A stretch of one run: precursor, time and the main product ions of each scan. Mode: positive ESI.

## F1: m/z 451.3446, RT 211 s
59.063, 100%; 60.071, 33%; 368.219, 30%; 433.330, 26%; 60.083, 20%; 392.299, 16%; 391.070, 15%; 288.861, 11%; 280.177, 10%; 392.278, 9%; 84.085, 7%; 61.089, 6%; 373.944, 3%; 367.206, 3%

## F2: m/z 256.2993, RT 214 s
256.300, 100%; 239.145, 40%; 163.075, 29%; 154.978, 8%; 105.032, 8%; 127.087, 6%; 113.952, 5%; 133.087, 4%; 89.061, 4%; 214.149, 3%; 155.046, 2%; 59.053, 2%; 197.088, 2%; 197.123, 2%

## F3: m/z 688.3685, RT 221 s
688.370, 100%; 671.345, 81%; 503.305, 51%; 551.284, 48%; 431.229, 30%; 671.488, 21%; 549.281, 19%; 133.085, 12%; 395.208, 12%; 671.522, 11%; 686.334, 10%; 285.172, 10%; 265.158, 8%; 177.112, 8%

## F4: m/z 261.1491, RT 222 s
98.977, 100%; 140.001, 35%; 99.979, 32%; 160.037, 26%; 201.065, 24%; 141.005, 24%; 158.998, 23%; 159.034, 19%; 159.997, 16%; 201.024, 12%; 201.102, 12%; 141.041, 10%; 200.058, 7%; 160.007, 7%

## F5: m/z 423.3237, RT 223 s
423.322, 100%; 214.989, 4%; 251.045, 3%; 300.989, 3%; 406.405, 3%; 149.025, 2%; 88.115, 2%; 257.036, 2%; 150.025, 2%; 362.978, 2%; 324.325, 2%; 392.292, 2%; 258.986, 1%; 336.219, 1%

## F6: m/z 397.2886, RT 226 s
397.292, 100%; 285.167, 16%; 173.041, 10%; 155.033, 8%; 88.112, 3%; 336.906, 3%; 216.949, 3%; 284.301, 2%; 338.962, 2%; 296.142, 2%; 59.064, 2%; 276.935, 1%; 257.267, 1%; 337.020, 1%

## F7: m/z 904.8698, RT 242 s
887.372, 100%; 885.365, 39%; 888.373, 36%; 904.866, 12%; 886.367, 9%; 769.290, 8%; 809.320, 7%; 889.383, 3%; 768.291, 3%; 767.289, 3%; 691.247, 2%; 902.395, 2%

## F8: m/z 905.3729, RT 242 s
888.374, 100%; 885.367, 12%; 886.368, 11%; 887.372, 7%; 770.296, 5%; 810.331, 4%; 769.292, 3%

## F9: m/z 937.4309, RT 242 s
885.365, 100%; 902.394, 21%; 807.314, 4%; 767.288, 4%; 886.371, 3%

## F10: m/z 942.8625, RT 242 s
904.333, 100%; 942.857, 90%; 885.362, 46%; 908.351, 7%; 904.850, 7%; 934.328, 5%; 807.307, 4%; 552.423, 4%; 909.363, 4%; 767.314, 4%; 904.876, 3%; 59.063, 3%; 649.195, 2%

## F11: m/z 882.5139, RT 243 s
697.506, 100%; 184.074, 57%; 882.504, 45%; 385.258, 15%

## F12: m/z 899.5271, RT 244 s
891.376, 100%; 892.372, 20%; 890.389, 6%; 891.321, 4%; 889.402, 3%; 886.357, 3%

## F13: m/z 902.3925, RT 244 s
885.363, 100%; 887.308, 18%; 887.760, 16%; 767.285, 16%; 902.389, 14%; 807.316, 13%; 689.239, 7%; 649.208, 6%; 886.364, 4%; 888.014, 4%; 887.081, 4%; 886.612, 3%; 729.271, 3%; 882.537, 3%

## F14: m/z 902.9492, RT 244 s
886.367, 100%; 885.364, 87%; 767.288, 10%; 768.292, 8%; 807.320, 8%; 808.324, 6%; 887.366, 5%; 689.241, 4%; 649.211, 4%; 690.247, 2%

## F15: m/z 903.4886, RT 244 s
886.367, 100%; 885.365, 20%; 887.367, 11%; 768.291, 11%; 808.322, 10%; 767.288, 5%; 888.329, 5%; 690.245, 4%; 650.214, 4%; 807.318, 3%; 689.242, 3%; 649.210, 2%; 883.538, 2%

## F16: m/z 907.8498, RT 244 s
907.847, 100%; 886.370, 14%; 890.388, 8%; 808.325, 8%; 904.460, 7%

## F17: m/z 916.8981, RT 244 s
886.368, 100%; 885.364, 79%; 903.398, 21%; 908.339, 21%; 807.330, 11%; 916.899, 9%; 907.347, 8%; 808.332, 7%; 909.315, 7%; 902.369, 7%; 885.315, 6%; 768.284, 6%; 908.366, 5%; 907.377, 4%

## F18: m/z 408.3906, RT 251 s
149.024, 100%; 391.284, 50%; 167.034, 14%; 279.159, 9%; 71.088, 3%; 261.150, 3%; 113.133, 3%

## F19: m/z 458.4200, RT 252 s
398.294, 100%; 88.114, 64%; 458.415, 63%; 397.292, 28%; 286.177, 14%; 173.042, 6%; 285.165, 6%; 156.030, 6%; 174.045, 5%; 441.319, 4%; 132.141, 4%; 155.030, 3%; 423.373, 3%; 416.323, 3%

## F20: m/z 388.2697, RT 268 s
371.317, 100%; 129.056, 53%; 111.044, 20%; 371.228, 20%; 147.066, 17%; 259.188, 16%; 88.114, 14%; 241.173, 14%; 101.063, 12%; 328.085, 11%; 133.089, 8%; 371.212, 7%; 241.191, 6%; 328.069, 6%

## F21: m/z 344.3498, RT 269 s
344.351, 100%; 327.077, 44%; 327.006, 11%; 251.000, 7%; 327.204, 6%; 98.985, 6%; 174.993, 5%; 215.020, 2%; 228.097, 2%; 152.062, 2%; 88.113, 2%; 233.038, 2%; 251.050, 1%; 89.061, 1%

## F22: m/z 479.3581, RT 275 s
88.114, 100%; 89.117, 25%

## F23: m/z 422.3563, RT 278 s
422.357, 100%; 149.024, 16%; 88.115, 7%; 315.002, 6%; 327.043, 6%; 405.313, 4%; 387.340, 4%; 405.363, 4%; 387.324, 4%; 257.000, 3%; 391.290, 3%; 387.309, 3%; 335.210, 2%; 321.198, 2%

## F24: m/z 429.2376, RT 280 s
429.240, 100%; 383.322, 4%; 88.113, 3%; 59.067, 3%; 383.344, 3%; 102.129, 2%; 411.376, 2%; 412.232, 2%; 412.326, 2%; 309.173, 2%; 271.152, 1%; 370.356, 1%; 411.353, 1%; 399.204, 1%

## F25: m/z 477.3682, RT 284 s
477.369, 100%; 59.063, 34%; 436.381, 4%; 390.285, 2%; 394.257, 2%; 404.397, 2%; 102.130, 1%; 460.434, 1%; 88.114, 1%; 86.096, 1%; 338.342, 1%; 417.264, 1%; 137.059, 1%; 311.172, 1%

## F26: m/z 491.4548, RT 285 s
491.456, 100%; 100.113, 16%; 418.368, 14%; 101.115, 6%; 123.116, 4%; 352.318, 3%; 392.280, 2%; 83.087, 1%; 390.380, 1%; 391.287, 1%; 84.090, 1%; 167.037, 1%; 81.073, 1%; 101.072, 1%

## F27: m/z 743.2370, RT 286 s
628.544, 100%; 743.231, 57%; 505.456, 15%; 59.062, 14%; 352.342, 13%; 563.515, 12%; 726.489, 11%; 725.534, 11%; 725.572, 11%; 627.534, 8%; 341.301, 8%; 353.177, 7%; 545.506, 7%; 533.508, 7%

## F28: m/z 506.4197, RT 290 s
88.113, 100%; 506.419, 78%; 433.385, 47%; 432.382, 13%; 367.340, 10%; 123.119, 9%; 366.337, 6%

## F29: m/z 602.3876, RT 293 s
369.352, 100%; 212.118, 13%; 543.344, 12%; 147.112, 10%; 525.199, 9%; 537.263, 9%; 243.207, 6%; 542.318, 5%; 369.384, 4%; 233.220, 4%; 211.094, 3%; 161.132, 3%; 567.296, 3%; 175.152, 2%

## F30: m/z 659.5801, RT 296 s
659.581, 100%; 102.127, 11%; 560.468, 5%; 312.326, 1%; 269.131, 1%

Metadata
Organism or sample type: Mus musculus
Health: diabetic
Enos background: +/+
Material: sciatic nerve
Genotype: db/db
Study: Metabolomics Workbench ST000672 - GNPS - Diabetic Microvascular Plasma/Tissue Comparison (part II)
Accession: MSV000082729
